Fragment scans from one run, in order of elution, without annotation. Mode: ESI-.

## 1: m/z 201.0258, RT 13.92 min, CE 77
mass, int
59.014, 100
201.026, 7
157.035, 6
54.897, 5
97.124, 4

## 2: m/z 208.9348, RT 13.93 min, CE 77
mass, int
151.595, 100
52.512, 93
56.840, 88
140.638, 87
146.245, 87
148.333, 85
75.896, 83

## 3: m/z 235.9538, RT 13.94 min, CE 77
mass, int
59.014, 100
137.992, 59
56.875, 30
91.568, 29
60.193, 27

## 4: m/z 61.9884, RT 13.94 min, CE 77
mass, int
61.988, 100
45.994, 6

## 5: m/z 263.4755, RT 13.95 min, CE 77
mass, int
134.048, 100
78.959, 63
224.191, 30
120.850, 29

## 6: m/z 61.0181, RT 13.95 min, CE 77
mass, int
61.018, 100

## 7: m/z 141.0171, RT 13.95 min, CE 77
mass, int
59.014, 100

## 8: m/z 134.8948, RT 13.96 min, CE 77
mass, int
134.895, 100
99.926, 16
117.008, 2

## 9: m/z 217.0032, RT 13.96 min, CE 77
mass, int
59.014, 100
174.993, 26
217.003, 6

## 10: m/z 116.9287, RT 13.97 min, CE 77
mass, int
116.929, 100
99.926, 42
73.030, 35

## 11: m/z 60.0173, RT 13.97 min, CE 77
mass, int
60.017, 100

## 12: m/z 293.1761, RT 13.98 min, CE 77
mass, int
221.154, 100
220.147, 57
236.105, 53
144.890, 10

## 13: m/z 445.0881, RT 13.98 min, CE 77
mass, int
445.089, 100
67.353, 75
69.234, 67
75.926, 62
82.235, 54

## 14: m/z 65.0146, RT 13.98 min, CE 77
mass, int
65.015, 100
43.224, 6

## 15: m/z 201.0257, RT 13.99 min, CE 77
mass, int
59.014, 100
47.402, 5
176.517, 4
47.485, 4
103.550, 4
155.369, 4

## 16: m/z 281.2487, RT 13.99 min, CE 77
mass, int
281.249, 100
61.547, 12

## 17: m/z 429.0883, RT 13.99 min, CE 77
mass, int
128.035, 100
143.047, 68
229.043, 67
116.948, 61
130.010, 60

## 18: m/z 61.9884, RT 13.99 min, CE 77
mass, int
61.988, 100
45.994, 6

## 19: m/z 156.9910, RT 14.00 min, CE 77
mass, int
59.014, 100
52.454, 11
95.224, 10
64.638, 9
84.926, 9

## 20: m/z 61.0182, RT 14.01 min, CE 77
mass, int
61.018, 100

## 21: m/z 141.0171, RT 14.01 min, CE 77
mass, int
59.014, 100

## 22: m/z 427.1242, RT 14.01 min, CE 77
mass, int
227.044, 100
78.959, 22
427.124, 19
227.070, 8
342.898, 8

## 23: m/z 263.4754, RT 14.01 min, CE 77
mass, int
78.959, 100
134.048, 57
260.861, 31
163.084, 25
200.190, 23
193.171, 22
194.062, 20

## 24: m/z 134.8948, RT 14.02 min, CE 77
mass, int
134.895, 100
99.926, 14
45.766, 2
73.219, 2
54.869, 2

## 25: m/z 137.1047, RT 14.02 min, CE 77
mass, int
137.105, 100
99.927, 21
134.049, 11
86.122, 11

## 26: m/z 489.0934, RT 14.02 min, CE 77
mass, int
183.738, 100
204.042, 99
176.347, 93
480.682, 92
109.313, 87
55.948, 86

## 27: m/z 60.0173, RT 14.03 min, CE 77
mass, int
60.017, 100

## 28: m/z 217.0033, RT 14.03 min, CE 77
mass, int
59.014, 100
174.993, 33
217.003, 12
98.340, 4
168.305, 4

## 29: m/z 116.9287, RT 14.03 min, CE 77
mass, int
116.929, 100
99.926, 37
73.030, 15
74.018, 3
68.041, 3

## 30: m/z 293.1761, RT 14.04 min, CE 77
mass, int
221.155, 100
236.106, 68
220.147, 53
192.115, 11
278.006, 9
71.014, 7
293.179, 6

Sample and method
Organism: Escherichia coli
Acquired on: Thermo Orbitrap Exploris 240
Strain: clinical isolate
Time: 0 h
Treatment: untreated growth control
Material: bacterial cell pellet
Dataset: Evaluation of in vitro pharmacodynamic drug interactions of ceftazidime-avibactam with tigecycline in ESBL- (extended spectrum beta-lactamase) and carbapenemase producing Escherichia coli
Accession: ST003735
